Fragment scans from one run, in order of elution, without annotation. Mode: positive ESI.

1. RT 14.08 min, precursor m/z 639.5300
m/z (Th)	intensity (%)
330.2513	6
331.2530	2
637.5144	40
639.5289	100

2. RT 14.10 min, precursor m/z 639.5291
m/z (Th)	intensity (%)
330.2534	8
331.2564	2
637.5135	39
639.5299	100

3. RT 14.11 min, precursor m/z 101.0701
m/z (Th)	intensity (%)
101.0702	100
101.1085	8

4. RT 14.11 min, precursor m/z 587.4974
m/z (Th)	intensity (%)
95.0869	6
179.1635	7
293.9362	6
306.2464	9
310.2721	6
335.3322	6
412.7113	8
516.8410	6
566.5416	7
571.5078	7
584.5105	8
585.4948	10
585.5284	11
587.4997	100

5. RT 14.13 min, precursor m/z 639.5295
m/z (Th)	intensity (%)
330.2533	8
331.2520	3
637.5140	37
639.5297	100

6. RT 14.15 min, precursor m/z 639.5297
m/z (Th)	intensity (%)
330.2536	7
637.5132	44
639.5302	100

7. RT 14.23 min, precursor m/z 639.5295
m/z (Th)	intensity (%)
330.2532	7
331.2559	1
637.5134	28
639.5297	100

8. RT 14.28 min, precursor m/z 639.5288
m/z (Th)	intensity (%)
330.2541	4
637.5156	24
639.5307	100

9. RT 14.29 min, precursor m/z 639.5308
m/z (Th)	intensity (%)
330.2528	5
331.2567	1
637.5135	25
639.5304	100

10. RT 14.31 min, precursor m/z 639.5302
m/z (Th)	intensity (%)
330.2494	4
331.2596	1
332.2638	1
637.5151	23
639.5302	100

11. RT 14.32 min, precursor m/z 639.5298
m/z (Th)	intensity (%)
330.2531	3
331.2488	1
637.5123	19
639.5299	100

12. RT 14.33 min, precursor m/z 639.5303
m/z (Th)	intensity (%)
330.2506	4
331.2565	2
637.4347	1
637.5139	18
639.5309	100

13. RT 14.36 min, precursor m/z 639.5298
m/z (Th)	intensity (%)
328.2424	1
330.2531	4
332.2677	1
637.5148	20
639.5314	100

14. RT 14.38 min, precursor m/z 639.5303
m/z (Th)	intensity (%)
330.2491	3
331.2559	1
332.2679	1
637.5143	20
639.5304	100

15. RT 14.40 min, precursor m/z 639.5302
m/z (Th)	intensity (%)
247.1655	1
330.2493	3
637.5142	18
639.5305	100

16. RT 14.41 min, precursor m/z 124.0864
m/z (Th)	intensity (%)
123.0908	20
123.9652	6
124.0388	8
124.0849	100

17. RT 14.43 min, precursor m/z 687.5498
m/z (Th)	intensity (%)
219.0541	4
358.2831	4
389.2460	4
422.2459	4
489.3011	6
617.4913	5
618.5167	8
647.2544	5
663.4199	5
684.4680	5
684.5554	15
685.4700	7
685.5497	16
687.5515	100

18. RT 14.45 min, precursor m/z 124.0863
m/z (Th)	intensity (%)
83.0574	2
124.0866	100

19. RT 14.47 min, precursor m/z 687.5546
m/z (Th)	intensity (%)
267.1813	7
352.2342	8
382.4029	8
413.2200	6
643.6093	7
683.5626	10
684.5577	25
684.6221	13
685.2731	8
685.4211	8
685.5378	30
685.5880	19
685.6956	12
687.5475	100

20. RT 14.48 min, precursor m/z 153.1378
m/z (Th)	intensity (%)
112.0988	11
153.1384	100

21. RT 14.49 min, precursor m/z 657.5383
m/z (Th)	intensity (%)
175.1465	4
239.1222	4
244.1512	5
638.6516	5
653.5156	5
654.5083	10
655.5244	100
657.5409	89

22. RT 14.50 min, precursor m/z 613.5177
m/z (Th)	intensity (%)
82.0665	2
143.0692	2
189.1656	2
273.7130	2
299.2513	1
331.2614	4
332.2656	2
355.0705	1
459.3843	1
513.4153	2
541.0860	1
571.5195	1
611.5049	13
613.5143	100

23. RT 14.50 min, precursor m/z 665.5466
m/z (Th)	intensity (%)
271.1801	4
273.1748	4
330.2522	10
358.2823	6
563.3839	3
607.1119	3
630.6404	3
632.6722	4
661.5399	6
662.5291	14
662.5563	17
663.2275	4
663.5349	19
665.5463	100

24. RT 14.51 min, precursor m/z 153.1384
m/z (Th)	intensity (%)
152.1127	11
153.0658	7
153.1127	19
153.1395	100

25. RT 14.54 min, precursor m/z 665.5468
m/z (Th)	intensity (%)
101.0725	10
202.2594	6
330.2558	15
358.2783	18
463.4277	7
607.3923	8
654.1418	6
661.5634	6
661.5997	5
662.5185	24
663.4366	9
663.4669	7
663.5374	37
665.5491	100

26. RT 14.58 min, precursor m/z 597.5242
m/z (Th)	intensity (%)
97.0726	1
127.1517	1
416.0204	1
447.2979	2
467.3255	2
516.8629	1
561.5100	1
575.5299	1
578.5483	1
579.5535	1
593.8336	1
595.3909	1
595.5165	17
597.5222	100

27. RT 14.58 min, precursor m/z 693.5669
m/z (Th)	intensity (%)
101.0720	2
102.0726	1
108.0859	1
190.0940	1
303.2012	2
353.2694	5
380.8689	2
385.3248	1
501.2551	1
635.2692	1
690.5676	3
691.4608	2
691.5720	2
693.5675	100

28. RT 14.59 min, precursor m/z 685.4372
m/z (Th)	intensity (%)
89.0563	2
309.1295	2
398.7451	1
597.4243	2
599.6143	2
613.5317	2
618.9321	1
648.1287	2
653.2784	2
681.5374	2
682.5491	2
682.6194	1
683.5502	7
685.4371	100

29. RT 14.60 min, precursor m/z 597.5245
m/z (Th)	intensity (%)
90.9827	2
307.3052	1
353.8881	2
371.6880	2
387.3237	2
413.2614	2
430.9165	1
464.2803	1
492.2575	2
589.1196	1
591.8953	1
595.5098	11
595.9890	3
597.5220	100

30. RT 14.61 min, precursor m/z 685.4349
m/z (Th)	intensity (%)
124.0926	2
164.0047	2
228.8146	3
286.8558	2
358.2841	2
379.2583	1
397.2451	1
447.8195	2
613.2053	2
675.0052	2
681.5428	2
682.5417	3
683.5439	4
685.4343	100

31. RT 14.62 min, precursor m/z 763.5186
m/z (Th)	intensity (%)
101.0708	100
102.1290	7
125.0014	7
184.0721	99
185.0778	10
709.5116	9
760.5864	34
761.5001	5
761.5853	30
763.5146	8

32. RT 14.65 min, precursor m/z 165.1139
m/z (Th)	intensity (%)
83.0633	15
107.0370	12
107.0620	10
124.0876	31
139.9757	10
147.0883	12
148.0891	39
149.1065	14
150.1123	6
165.1148	100

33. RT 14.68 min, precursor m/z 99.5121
m/z (Th)	intensity (%)
87.0049	5
87.9901	5
88.0051	32
89.0010	7
91.0082	5
97.0093	100
98.0073	23

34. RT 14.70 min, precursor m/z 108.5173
m/z (Th)	intensity (%)
78.0124	20
85.9992	20
87.0032	86
88.0038	46
96.0101	61
97.0088	30
98.0135	100
106.0123	14

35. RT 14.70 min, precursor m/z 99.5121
m/z (Th)	intensity (%)
78.9987	5
87.0042	6
88.0041	39
89.0021	8
97.0096	100
98.0071	13

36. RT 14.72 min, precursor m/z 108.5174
m/z (Th)	intensity (%)
77.9955	11
86.0050	9
86.9604	5
87.0033	74
88.0056	5
88.9584	5
88.9998	6
95.0110	17
96.0093	100
97.0079	12
98.0136	30
99.0155	5
100.0281	6
105.0142	5

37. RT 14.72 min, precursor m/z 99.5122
m/z (Th)	intensity (%)
78.8906	5
79.9847	4
87.0051	69
88.0036	24
89.0021	6
90.9477	8
96.0092	47
97.0086	100
98.0084	39

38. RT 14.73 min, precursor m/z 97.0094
m/z (Th)	intensity (%)
77.9994	35
86.0074	74
87.0026	100
87.0829	40
88.0010	33

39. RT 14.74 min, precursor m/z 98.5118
m/z (Th)	intensity (%)
77.9969	6
86.0049	11
87.0036	79
88.0030	7
90.9478	8
96.0090	100
97.0083	14

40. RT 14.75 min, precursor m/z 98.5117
m/z (Th)	intensity (%)
77.9985	7
86.0078	7
87.0032	92
90.9450	6
95.0112	4
96.0088	100
97.0098	14

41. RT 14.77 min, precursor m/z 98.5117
m/z (Th)	intensity (%)
77.9993	7
86.0054	12
87.0037	100
90.9469	6
95.0109	5
96.0088	95
97.0093	6

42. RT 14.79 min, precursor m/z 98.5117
m/z (Th)	intensity (%)
77.9980	5
87.0036	100
90.9464	5
95.0113	5
96.0088	63
97.0098	5

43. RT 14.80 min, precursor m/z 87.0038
m/z (Th)	intensity (%)
75.0091	39
87.0026	100

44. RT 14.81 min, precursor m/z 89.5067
m/z (Th)	intensity (%)
77.9984	9
86.0059	12
87.0038	100

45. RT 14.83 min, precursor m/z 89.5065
m/z (Th)	intensity (%)
77.9992	12
86.0059	14
87.0040	100

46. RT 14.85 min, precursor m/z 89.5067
m/z (Th)	intensity (%)
77.9987	8
86.0057	13
87.0038	100

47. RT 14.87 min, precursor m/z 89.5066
m/z (Th)	intensity (%)
77.9979	6
86.0051	9
87.0037	100

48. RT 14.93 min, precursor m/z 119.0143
m/z (Th)	intensity (%)
94.9440	52
105.0096	24
108.0084	65
115.9681	46
119.0114	100

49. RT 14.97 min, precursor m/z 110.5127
m/z (Th)	intensity (%)
77.9982	6
82.9962	4
86.0065	14
87.0039	100
88.0039	7
95.0113	5
96.0092	41
97.0096	16
98.0109	4
99.0126	9
99.9478	6
106.0149	5

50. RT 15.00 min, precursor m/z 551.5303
m/z (Th)	intensity (%)
115.9619	21
133.9682	13
174.9766	14
510.5769	12
518.9899	11
525.9822	18
526.9937	100
527.4941	24
527.9946	51
528.9886	13
530.0132	14
536.9942	28
537.5042	13
537.9818	18

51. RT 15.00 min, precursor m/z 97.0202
m/z (Th)	intensity (%)
77.9992	8
86.0060	8
87.0040	100
90.9480	7

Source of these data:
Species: Mus musculus
Mass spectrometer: maXis
Extract: ethanol-water (9:1)
Material: feces
Antibiotics: none
Strain: C57Bl/6
Health: HCC
Method: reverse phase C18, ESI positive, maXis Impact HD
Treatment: high-fat diet
Time: 11 months
Title: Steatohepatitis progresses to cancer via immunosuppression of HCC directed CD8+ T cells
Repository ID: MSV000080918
